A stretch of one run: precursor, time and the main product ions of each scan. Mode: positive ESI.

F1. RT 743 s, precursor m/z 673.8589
265.9637:100.0
226.9515:86.5
158.9624:63.1
336.9245:59.9
200.9530:58.7
129.9893:43.3
362.9258:40.9
262.2598:26.6
136.1221:23.8
243.9470:22.2
268.9378:21.8
278.1804:20.6
515.9084:20.6
199.9733:19.4
294.9362:19.0
270.9782:17.9
401.9133:17.9
404.9139:17.9
239.9192:17.5
106.9529:17.1
438.1781:16.7
641.9142:16.7
670.4974:16.3
634.9045:15.5
268.9933:15.1
311.9209:14.3
226.9879:13.9
423.1125:13.9

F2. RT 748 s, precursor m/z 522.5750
270.3085:100.0
419.3423:98.4
200.9497:96.9
489.3397:96.9
331.2296:92.2
193.9932:71.9
203.1008:71.9
216.9165:67.2
226.9518:67.2
309.0137:67.2
140.9591:64.0
338.9199:60.9
434.8764:59.4
373.9654:57.8
519.2759:54.7
336.9406:45.3
520.5238:43.7
519.1761:32.8
520.8099:31.2
197.0515:26.6

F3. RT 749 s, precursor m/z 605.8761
200.9520:100.0
226.9494:78.1
265.9596:42.2
129.9838:27.2
197.9745:25.6
301.2061:21.9
90.9808:20.9
378.9311:20.9
264.9610:19.7
179.9030:18.4
158.9658:18.1
276.2551:17.8
268.1028:16.9
123.0123:16.6
516.4363:16.2
171.0146:15.3
375.2096:15.3
311.0567:15.0
230.9569:14.7
434.8889:14.4
216.9165:14.1
257.0549:14.1
447.9179:14.1
227.9559:13.7
489.3881:13.7
291.2321:13.4
334.9454:13.4
336.9265:13.4

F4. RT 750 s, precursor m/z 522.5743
226.9585:100.0
219.1291:97.1
243.1386:80.9
299.0614:79.4
373.9651:76.5
520.3826:76.5
150.1245:73.6
200.9464:69.1
217.0835:69.1
319.1498:69.1
194.1150:66.2
375.1746:66.2
347.1689:64.7
127.1452:63.3
158.9610:60.3
162.9349:53.0
252.8664:47.1
515.5453:47.1
342.1699:45.6
387.2941:45.6
456.3209:44.1
207.0994:33.8
208.9134:33.8
422.2037:29.4
518.6181:25.0
519.7654:25.0

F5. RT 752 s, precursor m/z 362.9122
158.9651:100.0
226.9514:42.4
230.0601:19.2
232.0559:18.0
240.0556:13.7
231.0610:10.3
214.0489:10.0
120.0904:9.8
91.0573:9.1
159.9669:9.1
90.9779:8.4
229.0536:8.2
239.3012:7.7
227.0310:7.3
150.1255:7.1
361.1517:7.1
304.2133:6.2
326.8705:4.4
114.0402:3.0
176.9771:3.0

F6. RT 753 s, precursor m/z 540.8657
200.9527:100.0
197.9785:30.9
158.9661:28.2
226.9542:26.5
150.1328:24.3
267.0626:20.2
265.9721:19.9
175.9698:18.8
437.7555:18.2
135.0008:17.4
473.2538:16.3
129.9908:15.7
410.2250:13.5
230.0607:13.3
147.9994:12.7
170.9635:12.7
299.3421:12.4
353.1968:12.2
471.0310:12.2
268.9751:11.6
447.9113:11.6
424.9384:10.8
229.2615:10.5
270.9796:10.2
294.9543:10.2
406.3204:10.2
266.9715:9.4
130.9691:9.1

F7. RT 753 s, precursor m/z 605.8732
200.9519:100.0
265.9634:34.2
226.9564:31.9
603.4258:27.8
362.9140:20.9
129.9843:18.4
197.9663:18.2
472.2499:16.0
310.9321:15.0
333.9427:15.0
242.9385:14.5
268.9522:14.0
330.8477:13.8
216.9265:13.0
454.9177:13.0
151.9697:12.3
198.9765:12.3
236.1040:11.1
242.0583:11.1
301.2044:11.1
326.9029:10.3
330.2579:10.3
361.1782:10.3
268.7466:10.1
404.9146:9.8
158.9611:9.6
227.9465:9.6
312.3198:9.6

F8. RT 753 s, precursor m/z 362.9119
158.9632:100.0
226.9516:54.0
230.0598:40.8
232.0600:29.1
159.9698:15.3
231.0647:15.1
90.9759:13.0
191.1186:13.0
240.0581:12.5
241.0643:12.5
303.1196:12.5
227.9441:10.7
243.0491:10.4
297.2441:9.9
346.1987:9.4
233.0579:8.8
212.0523:8.3
242.0449:7.5
228.8810:5.7

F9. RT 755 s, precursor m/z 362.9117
158.9508:100.0
226.9317:29.4
90.9673:21.1
232.0376:17.0
240.0308:15.9
230.0382:15.0
250.0646:12.7
149.1064:11.2
361.1374:10.8
160.9558:10.1
361.2114:8.3
227.9316:7.4
231.0359:7.4
248.1549:7.4
137.0709:7.3
241.0433:6.7
138.9787:6.4
344.2273:6.4
233.0284:6.2
242.0237:4.6
243.0340:4.1
230.8674:3.5

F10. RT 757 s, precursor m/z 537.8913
200.9017:100.0
129.9542:37.8
158.9231:32.0
197.9263:31.1
226.8869:27.2
535.1794:24.0
216.8689:16.7
270.2108:14.6
227.8964:14.2
265.8955:12.1
123.0106:11.9
491.1442:11.9
395.1290:11.4
288.0854:11.2
398.7685:11.2
266.9139:10.5
298.8468:10.5
437.1083:10.3
158.9645:9.8
230.8727:9.8
243.8770:9.6
162.9025:9.4
277.1236:8.7
229.9424:7.6
336.9050:7.3
388.8059:6.9
421.1152:5.5
266.8684:4.1

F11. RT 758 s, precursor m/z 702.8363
226.8855:100.0
362.8224:29.3
430.7908:17.2
294.8527:17.1
158.9186:12.9
227.8907:10.6
363.8313:3.4
431.7958:3.1

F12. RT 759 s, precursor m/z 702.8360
226.9047:100.0
362.8513:38.4
294.8773:14.5
430.8257:12.3
158.9310:9.2
227.9056:7.3
363.8516:5.8
228.9033:5.7
498.8016:5.7

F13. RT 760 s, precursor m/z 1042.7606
226.9040:100.0
430.8257:69.3
634.7489:54.3
566.7695:49.7
362.8517:41.5
770.6976:33.9
702.7281:33.7
498.7976:28.7
158.9292:21.6
567.7789:15.5
294.8810:14.1
427.0762:13.2
771.7077:13.0
702.8234:12.8
770.7574:12.7
349.8553:11.8
227.9053:11.1
635.7239:10.3
376.1906:9.8
768.3965:9.3
431.8311:8.7
430.2816:8.4
636.7510:8.4
417.1049:8.2
599.3517:8.2
718.7030:8.2
200.9076:8.0
499.8037:8.0

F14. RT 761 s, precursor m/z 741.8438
265.9320:100.0
226.9251:82.2
336.8825:48.0
362.8836:46.2
401.8870:29.6
200.9294:27.2
294.8972:27.2
404.8710:27.2
430.8649:22.7
268.9286:17.2
90.9643:16.9
566.8141:16.6
242.8927:16.3
447.8531:16.3
537.8385:16.3
158.9434:15.4
249.0725:15.4
266.8700:15.4
375.1611:15.4
381.2449:15.1
393.2553:15.1
646.8032:14.5
184.0479:14.2
329.0462:13.9
328.9379:13.6
511.7862:13.6
728.7516:13.6
359.1317:13.3

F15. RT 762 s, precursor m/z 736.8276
226.9428:100.0
430.8989:35.6
362.9140:30.6
158.9577:28.1
498.8808:26.8
566.8629:14.4
702.8276:13.7
464.8985:13.3
567.8758:12.2
640.7924:10.8
566.9419:10.6
321.2398:9.7
500.8930:9.7
588.6833:9.5
463.8735:9.0
295.9274:8.6
469.9010:8.5
129.9817:8.3
294.9328:8.3
404.8929:8.3
227.9402:8.1
734.4429:8.1
329.2000:7.9
454.1269:7.7
602.4519:7.7
610.3420:7.7
706.4589:7.7
381.2728:7.6

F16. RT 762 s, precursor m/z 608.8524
336.9152:100.0
226.9415:95.9
265.9574:68.8
200.9431:57.5
404.8958:49.1
430.8958:32.8
379.8984:28.4
472.8818:26.9
158.9605:20.0
239.0821:19.1
545.0008:18.4
268.9510:18.1
266.9559:17.5
293.2256:17.2
474.9200:17.2
270.9697:16.9
249.1372:15.9
534.4502:15.6
129.9794:15.3
294.9222:15.3
242.9223:15.0
244.9115:15.0
313.0143:15.0
175.0214:14.7
311.0948:14.4
325.1933:14.4
515.8754:14.4
333.9370:14.1

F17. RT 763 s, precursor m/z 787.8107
226.9410:100.0
430.8925:70.2
362.9138:44.4
404.8994:30.1
583.8622:25.2
514.8629:21.6
515.8677:21.3
150.1218:18.8
472.8774:18.8
462.8668:18.2
673.8426:18.2
352.8308:17.6
516.9246:17.3
394.2912:17.0
446.8704:16.7
537.8845:16.7
420.8571:16.1
447.8790:16.1
582.8440:16.1
634.8605:16.1
266.9833:15.8
158.9555:15.5
294.9303:15.5
516.8839:15.5
588.9875:15.5
129.9817:15.2
265.9542:15.2
469.8937:15.2

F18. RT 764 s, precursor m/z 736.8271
226.9579:100.0
430.9317:76.3
634.8935:29.3
294.9521:27.4
567.8953:25.9
566.9050:23.2
158.9694:22.8
362.9397:22.5
498.9171:20.1
379.9308:15.7
312.9674:15.3
407.2334:15.0
469.9290:14.8
692.8826:14.3
363.9379:14.0
532.1463:14.0
364.9390:13.6
703.8959:13.1
265.9784:12.6
395.9230:12.6
734.5641:12.6
567.0319:12.3
530.8341:11.6
90.9825:11.4
362.9779:11.4
352.9284:11.1
472.9366:10.9
227.9603:10.7

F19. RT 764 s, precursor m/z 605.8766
226.9588:100.0
200.9588:62.0
265.9680:59.8
158.9714:29.4
336.9478:24.2
106.9568:16.7
133.9811:14.8
431.2200:13.4
216.9456:12.9
266.9814:12.0
268.9413:12.0
334.9878:11.7
336.9247:11.2
446.8994:11.2
469.3554:10.8
129.9864:10.5
319.1912:10.5
583.9084:10.5
222.1652:10.3
603.4222:10.0
603.6163:10.0
243.9435:9.8
197.9787:9.6
366.9054:9.3
465.2339:9.1
242.9374:8.9
502.8880:8.9
202.7800:8.6

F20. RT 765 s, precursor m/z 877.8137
226.9746:100.0
608.9307:35.0
540.9412:25.7
469.9713:24.6
158.9791:24.0
498.9495:21.9
362.9659:21.6
430.9569:18.8
406.3454:17.5
401.9794:16.9
537.9666:16.9
363.9619:16.7
838.9487:15.8
464.3639:15.3
555.1423:15.3
798.8956:15.3
198.9742:15.0
546.9244:15.0
333.9727:14.8
542.9659:14.8
605.9460:14.5
515.4018:14.2
527.9342:14.2
90.9886:13.1
472.9567:13.1
294.9705:12.8
106.9622:12.6
266.9952:12.3

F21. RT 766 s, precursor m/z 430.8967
158.9907:100.0
226.9913:45.3
90.9924:11.4
345.2886:5.4
159.9916:5.3
116.1069:4.7
294.9955:4.3
160.9951:4.2
372.2463:4.2
106.9673:4.1
311.3424:3.9
317.1995:3.4
362.3063:3.2
159.0690:3.1

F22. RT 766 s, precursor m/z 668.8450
226.9893:100.0
362.9880:47.4
430.9875:42.7
294.9883:21.6
566.9872:18.1
498.9872:16.7
499.9917:14.0
567.9967:10.3
437.2628:9.9
90.9890:9.4
579.9965:8.4
395.9443:8.1
666.5632:8.0
336.9845:7.9
640.9464:7.1
431.0670:7.0
666.4142:6.7
327.9560:6.6
404.9695:6.6
570.9534:6.6
490.9404:6.4
158.9938:6.3
227.9909:6.3
432.6635:6.3
434.7443:6.3
599.3770:6.1
599.4501:6.1
636.0530:6.0

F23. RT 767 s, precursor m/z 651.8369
226.9911:100.0
266.0031:44.0
158.9885:38.3
243.9737:26.9
498.9861:25.5
242.9663:25.3
130.0066:20.9
336.9803:17.1
404.9800:16.6
227.9938:16.0
362.9868:15.5
649.8912:14.4
200.9913:14.1
311.1738:14.1
244.9658:13.9
175.9774:13.6
269.0072:13.3
295.9858:13.3
459.9365:13.3
373.2954:12.5
431.0023:12.5
164.9537:12.2
378.9697:12.2
423.3946:12.2
103.0293:12.0
267.0131:12.0
294.9958:12.0
502.9999:12.0

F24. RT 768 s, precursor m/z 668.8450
226.9938:100.0
430.9892:55.9
566.9971:35.2
362.9920:31.6
158.9919:31.2
634.9831:24.3
294.9920:18.1
569.0048:17.3
498.9869:15.9
431.9885:12.3
665.6950:12.3
432.9774:11.9
227.9963:11.7
301.2054:11.5
363.9856:11.1
302.1319:10.5
244.0029:10.1
275.1319:10.1
433.0188:10.1
538.0090:9.9
242.9656:9.7
434.0092:9.7
124.9560:9.5
381.2465:8.9
313.1349:8.6
499.9641:8.6
407.0299:8.1
666.5683:8.1

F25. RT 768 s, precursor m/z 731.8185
226.9884:100.0
434.9552:18.9
174.9671:17.3
216.9687:15.5
363.0037:15.5
336.9804:15.2
431.9864:15.2
488.9484:15.2
158.9930:15.0
366.9649:15.0
420.9622:14.4
130.0053:14.2
198.0075:14.2
284.9706:13.9
372.2069:13.4
326.9531:13.1
391.9889:13.1
393.3611:13.1
488.0027:13.1
571.9474:13.1
431.0075:12.6
362.9794:12.1
556.9954:12.1
429.4808:11.8
458.1916:11.5
632.3087:11.5
253.0201:10.8
625.1521:10.8

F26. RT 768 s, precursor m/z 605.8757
200.9884:100.0
266.0107:69.6
226.9914:58.2
158.9949:36.1
130.0127:35.5
336.9864:33.2
602.6312:24.0
377.2929:18.5
276.2886:16.6
305.0345:16.6
198.0129:16.0
399.2891:15.6
548.6003:15.6
249.1912:15.3
303.0286:14.7
379.9846:14.1
181.0319:13.7
368.2356:13.7
411.3782:13.7
242.9734:13.4
603.5257:13.4
227.9942:13.1
366.1037:13.1
367.9721:12.8
538.2860:12.8
362.9977:12.5
293.2414:12.1
355.9912:12.1

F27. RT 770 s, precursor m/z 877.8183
226.9789:100.0
430.9736:55.1
472.9645:42.7
540.9507:31.3
362.9673:27.9
566.9655:26.6
469.9867:26.0
401.9873:25.3
498.9686:23.7
442.2855:22.5
227.9838:20.9
646.6095:20.6
566.9487:20.3
605.9683:20.3
582.9610:19.3
249.2035:17.1
336.9679:17.1
719.9223:17.1
158.9866:16.5
200.9799:16.5
242.9531:16.1
461.4328:16.1
702.9429:16.1
357.1680:15.5
394.9414:15.5
582.9274:15.5
801.3066:15.5
227.0172:15.2

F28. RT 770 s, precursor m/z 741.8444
226.9808:100.0
430.9691:54.8
265.9963:52.7
158.9817:51.2
404.9660:49.1
362.9756:44.9
336.9756:39.9
200.9777:38.1
294.9705:26.0
472.9566:22.0
268.9921:18.6
401.9945:18.1
402.9556:17.8
130.0099:17.1
511.9808:16.8
336.0533:16.3
184.0909:15.2
488.9848:15.2
242.9557:14.2
660.8937:14.2
227.9898:13.4
446.9438:13.4
468.8932:13.4
216.9446:13.1
332.0736:12.9
437.2520:12.9
233.0908:12.6
303.0130:12.3

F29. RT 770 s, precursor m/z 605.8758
200.9779:100.0
265.9966:52.2
158.9813:43.6
130.0031:26.6
226.9791:24.9
374.2795:19.0
197.9994:18.0
268.9862:15.5
472.9704:15.3
216.9461:14.0
128.0994:13.8
227.9934:13.8
603.5212:13.8
564.4933:13.5
368.9388:12.6
230.9535:12.1
362.9781:12.1
558.9130:11.3
295.0422:10.8
311.9752:10.1
430.9770:10.1
336.9775:9.9
236.9628:9.6
294.9977:9.6
428.2798:9.1
603.4359:9.1
404.9557:8.9
233.0999:8.6

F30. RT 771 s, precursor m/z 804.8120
226.9671:100.0
362.9553:41.0
498.9421:34.4
634.9340:27.7
294.9617:24.6
566.9371:17.2
430.9470:15.9
704.9529:15.0
287.2236:14.6
702.9131:14.6
488.9156:12.4
363.9481:11.1
184.0868:10.9
703.9176:10.2
158.9739:10.0
401.9806:9.8
363.9822:9.6
648.9620:9.6
651.7585:9.6
402.9548:9.4
624.9036:9.4
535.3947:9.1
640.8752:9.1
598.8813:8.9
602.2418:8.9
221.0893:8.7
242.9406:8.7
353.1177:8.5

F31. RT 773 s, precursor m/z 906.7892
430.9145:100.0
226.9500:95.5
498.8987:66.2
362.9264:63.4
566.8906:56.2
294.9385:25.0
634.8808:25.0
158.9644:14.8
770.8503:11.7
499.9028:10.9
432.9241:10.6
567.8879:10.0
702.8797:8.8
271.1458:8.0
470.7832:7.8
431.9193:7.5
710.8085:7.3
462.8970:6.9
690.8777:6.9
123.0434:6.2
297.1037:6.2
161.1165:6.1
579.3748:6.0
613.5009:6.0
446.8742:5.7
352.9899:5.6
366.1905:5.6
566.8257:5.6

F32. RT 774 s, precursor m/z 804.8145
226.9499:100.0
430.9151:80.9
362.9221:70.2
498.8998:41.1
634.8840:36.6
702.8586:33.3
568.8934:32.7
566.8864:32.4
635.9339:21.7
158.9629:20.7
770.8699:19.7
431.9168:19.4
404.9241:19.1
635.8687:18.8
422.8799:18.1
770.9797:17.8
556.9615:16.8
227.9496:16.5
703.8694:16.5
771.8293:16.5
348.2869:16.2
573.1974:16.2
565.5093:15.5
668.9070:15.5
336.9340:15.2
406.9410:15.2
668.8298:15.2
472.9058:14.9

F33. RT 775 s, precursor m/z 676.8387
404.9112:100.0
226.9504:91.4
265.9607:44.0
200.9514:40.2
472.9036:33.6
336.9218:32.2
362.9314:27.7
566.9011:27.4
430.9177:21.7
540.8911:21.4
448.9055:20.2
561.9102:19.6
456.2469:18.8
401.9686:18.5
338.9265:17.6
401.9299:17.3
674.6396:17.3
158.9593:16.7
270.9785:16.7
498.8863:15.8
606.5276:15.8
266.9631:15.5
446.9301:15.5
487.4068:15.5
337.9301:15.2
340.1977:15.2
583.8715:15.2
635.0075:14.3

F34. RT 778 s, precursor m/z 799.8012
226.9529:100.0
158.9608:47.4
566.8991:27.6
336.9243:23.9
430.9218:23.0
319.1804:22.7
498.8967:21.0
459.9020:19.3
353.9191:17.0
488.8803:17.0
608.9127:16.7
345.1938:16.4
265.9677:15.8
393.9203:15.8
406.9947:15.8
216.9287:15.2
229.9702:15.2
472.8989:14.9
566.8137:14.9
136.1089:14.7
362.9276:14.4
392.9216:14.4
469.9365:14.4
146.9843:14.1
534.5826:14.1
582.8504:14.1
608.9716:13.8
692.8386:13.8

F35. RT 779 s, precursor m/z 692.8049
226.9585:100.0
352.9113:38.6
354.9076:21.3
227.9608:17.2
216.9295:16.8
294.9564:14.9
404.9265:14.2
265.9854:13.2
158.9660:12.9
570.8842:12.9
540.9019:12.3
226.9929:11.7
230.9560:11.5
320.2802:11.3
405.9355:10.6
336.9361:10.5
351.0468:9.6
430.9222:9.4
439.1731:9.4
242.9302:9.3
286.9155:9.3
200.9551:9.1
362.9382:9.1
282.9539:8.9
322.1407:8.6
420.9070:8.6
353.9184:8.2
363.9744:8.2

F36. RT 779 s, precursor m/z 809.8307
226.9569:100.0
362.9406:87.7
404.9330:46.7
430.9260:46.4
336.9381:41.4
265.9700:41.1
150.1315:40.1
401.9559:39.7
158.9689:27.5
472.9195:27.5
264.9930:22.9
469.9427:22.9
368.1477:21.9
423.9220:19.9
782.8713:19.5
443.2615:19.2
634.9018:18.9
530.8594:18.5
242.9362:17.9
583.9042:17.9
294.9408:17.6
434.9043:17.6
137.0596:17.2
608.8793:17.2
226.2229:16.9
470.9588:16.9
702.9376:16.9
707.0223:16.6

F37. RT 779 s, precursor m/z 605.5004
200.9593:100.0
265.9704:83.0
226.9595:37.6
158.9701:29.6
336.9385:29.6
129.9924:28.3
197.9787:21.5
352.9157:20.6
249.1643:20.3
364.9394:19.9
430.9208:19.9
230.0707:19.6
205.2010:17.7
321.2590:16.7
603.5699:16.7
243.9519:16.4
431.9584:16.1
240.9429:15.8
266.9697:15.8
366.9077:15.8
475.3658:15.8
310.9379:14.8
362.9214:14.8
378.9221:14.8
335.1904:14.5
267.0088:13.8
404.9217:13.8
60.0395:13.5

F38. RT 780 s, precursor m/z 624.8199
226.9597:100.0
216.9290:47.1
218.9242:39.6
158.9636:37.1
200.9588:22.1
352.9118:19.3
404.9257:18.0
228.9599:17.3
268.9734:16.0
378.9291:16.0
430.9340:16.0
371.1782:15.5
362.9371:15.3
307.2604:14.5
208.9498:14.3
555.3890:14.0
276.9368:13.5
132.9712:13.3
265.9673:13.0
302.9949:13.0
284.9191:12.8
420.9033:12.8
437.0070:12.8
456.8776:12.5
484.2809:12.3
285.1375:11.8
358.4068:11.5
416.9926:11.3

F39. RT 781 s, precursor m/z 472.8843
200.9697:100.0
130.0000:76.8
226.9757:48.6
130.0312:39.1
415.3755:39.1
135.0096:37.0
133.0028:33.3
270.1411:32.6
375.2628:32.6
158.9808:31.9
342.1531:30.4
269.9678:29.0
242.9554:25.4
374.2187:24.6
331.9045:23.9
319.1254:19.6

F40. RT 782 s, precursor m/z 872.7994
226.9910:100.0
430.9881:77.1
362.9846:55.7
158.9891:40.9
498.9824:40.0
566.9826:31.5
838.9802:20.3
326.9554:16.9
242.9727:16.4
200.9816:14.2
341.2519:14.2
634.9789:13.9
289.2103:13.5
770.9797:13.5
827.1135:13.5
556.5081:13.2
733.0597:12.6
617.6362:12.3
702.9742:11.9
291.2397:11.4
548.5175:11.4
600.9650:11.4
227.9995:11.2
601.3281:11.2
140.0717:11.0
439.9440:10.7
561.9349:10.7
294.9736:10.5

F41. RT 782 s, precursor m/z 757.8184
226.9885:100.0
430.9890:64.3
336.9876:38.3
556.9473:30.6
404.9772:23.1
362.9810:22.0
472.9794:20.6
420.9510:18.9
606.0004:17.1
294.9809:16.6
555.4146:16.6
718.9236:16.3
566.9786:16.0
227.9934:15.7
158.9940:15.4
489.9539:15.1
692.9755:14.9
489.1128:14.3
624.9556:14.0
541.9791:13.7
673.9890:13.4
746.6317:13.4
498.9768:13.1
557.9787:13.1
626.9355:13.1
200.9872:12.9
205.1907:12.6
242.9638:12.6

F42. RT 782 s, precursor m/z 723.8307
226.9878:100.0
430.9846:39.3
362.9902:36.7
674.0039:36.0
538.0031:28.2
472.9838:23.4
405.0306:22.4
540.9771:22.4
158.9883:21.8
721.6799:21.4
278.9873:20.1
543.0633:19.5
676.9957:19.2
515.9813:18.8
431.9817:18.5
266.0211:18.2
227.9863:17.9
434.9652:17.2
467.2396:16.6
681.1902:15.9
352.2778:15.6
447.1032:15.3
473.9948:15.3
608.9882:15.3
634.9728:15.3
243.9806:14.9
469.9924:14.9
498.9981:14.9

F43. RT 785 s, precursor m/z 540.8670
200.9532:100.0
226.9567:20.5
158.9626:15.1
242.9329:11.0
129.9902:10.2
130.9899:7.5
176.9351:7.2
318.2963:7.0
265.9633:6.8
174.9459:6.2
336.9292:6.2
310.9287:6.1
270.9737:5.8
316.1518:5.8
475.3309:5.2
268.9561:5.0
378.9185:4.5
268.9789:4.1
202.2411:3.9
201.0570:3.2
316.1801:3.2

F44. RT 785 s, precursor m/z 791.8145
226.9530:100.0
362.9301:32.7
158.9665:30.7
540.8984:29.8
430.9146:29.3
294.9346:22.3
634.9055:19.8
566.8892:19.3
770.8654:19.3
676.8661:18.4
265.9617:15.9
227.9510:15.2
681.2278:14.8
608.8730:14.6
702.9023:14.3
608.9188:14.1
423.8897:13.4
309.2156:12.7
541.9019:12.7
602.8591:12.5
475.9690:12.3
317.9058:11.8
626.8703:11.8
515.9113:11.6
498.9061:11.4
789.4612:11.4
584.8746:11.1
200.9526:10.9

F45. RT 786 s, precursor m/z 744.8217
336.9295:100.0
226.9525:86.5
200.9540:57.9
404.9154:43.3
446.8933:30.5
430.9189:30.3
362.9297:29.6
184.0721:28.8
472.9182:22.5
158.9644:21.7
405.9250:18.3
337.9365:16.7
228.9541:16.3
269.9530:15.5
242.9232:14.8
227.9595:14.6
294.9455:13.5
634.8854:13.5
266.9607:12.9
379.9172:11.6
338.9379:10.9
432.9488:10.1
244.9382:9.9
583.8670:9.9
566.9003:9.7
418.8168:9.6
514.8838:9.4
265.9626:9.2

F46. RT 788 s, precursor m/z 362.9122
158.9651:100.0
226.9532:39.5
90.9784:33.0
232.0638:13.3
230.0625:9.8
176.9755:8.7
159.9718:8.0
227.9633:7.0
148.9243:6.5
241.0576:6.5
242.0629:5.7
231.0655:5.3
149.1259:4.8
361.2485:4.7
320.8093:4.1
159.0433:3.8
161.1055:3.4

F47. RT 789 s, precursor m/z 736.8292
226.9523:100.0
362.9276:40.8
430.9163:39.0
498.9093:24.4
566.8882:21.6
702.8759:19.2
158.9643:15.7
634.8864:11.2
294.9486:8.7
567.9004:8.6
431.9327:7.4
228.9597:6.7
635.8953:6.7
127.1532:6.2
242.9239:6.1
568.8074:6.0
364.9374:5.6
690.7625:5.5
687.3876:5.2
227.9525:5.1
277.1482:4.9
632.8958:4.9
637.8973:4.7
201.9585:4.6
160.0887:4.5
500.9034:4.5
703.8932:4.5
214.1866:4.3

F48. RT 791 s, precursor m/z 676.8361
200.9522:100.0
226.9516:77.9
336.9290:71.1
430.9215:29.2
404.9249:15.6
362.9276:15.1
105.0969:13.5
294.9486:11.3
378.8932:11.0
403.1853:10.5
406.9464:9.9
106.9517:9.6
310.9064:9.1
337.9368:9.0
201.9567:8.8
268.9343:8.8
442.8586:8.7
238.9134:8.5
242.9221:8.5
381.2884:8.5
423.2252:8.5
246.9502:8.3
227.9568:8.2
158.9664:8.0
301.2181:7.9
536.8303:7.7
83.0889:7.6
103.0160:7.6

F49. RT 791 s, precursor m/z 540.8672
200.9518:100.0
226.9549:26.8
158.9619:14.8
242.9295:11.7
310.9208:11.1
90.9756:10.4
378.9176:10.4
336.9276:9.9
362.9324:7.0
467.1043:6.9
108.9446:6.5
130.9941:6.5
539.2955:6.5
198.9709:6.3
174.9381:5.8
199.9828:5.8
493.3081:5.6
292.8969:5.5
540.8680:5.5
380.9464:5.4
201.9520:5.1
298.9152:5.1
202.9715:5.0
228.9632:5.0
311.9188:5.0
537.2823:5.0
466.3863:4.9
290.8908:4.8

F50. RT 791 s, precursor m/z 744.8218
472.9057:100.0
226.9521:90.0
336.9273:72.5
540.8823:58.8
242.9270:33.3
404.9156:31.2
158.9645:29.6
200.9496:29.6
430.9179:26.7
362.9272:22.2
566.9603:22.0
608.8925:18.8
378.8980:18.4
405.9162:16.3
264.8976:13.5
541.8957:12.9
473.9021:12.2
270.9730:11.4
702.8766:11.4
184.0761:11.2
268.9358:10.6
433.8998:10.6
650.9595:10.6
266.9877:10.4
294.9446:10.4
377.3310:10.2
580.8436:10.2
174.9364:10.0

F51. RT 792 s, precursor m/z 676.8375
200.9533:100.0
336.9274:80.8
226.9518:78.2
404.9189:35.2
430.9090:29.4
472.9116:16.0
268.9421:15.7
362.9257:15.5
158.9641:14.4
242.9234:12.9
446.8961:12.1
395.1572:10.7
498.8898:10.7
294.9395:10.6
532.4400:10.2
448.8971:10.1
672.4395:9.9
201.9519:9.6
265.9594:9.6
107.9498:9.3
447.9110:8.8
525.6880:8.8
405.9230:8.6
308.8788:8.4
378.9066:8.4
383.0662:8.4
437.1849:8.4
334.9397:8.3

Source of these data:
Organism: Acropora yongei
Instrument: maXis
Method: C18 UPLC, positive ESI, maXis Q-TOF
Extract: 70% methanol
Material: coral tissue extract
Data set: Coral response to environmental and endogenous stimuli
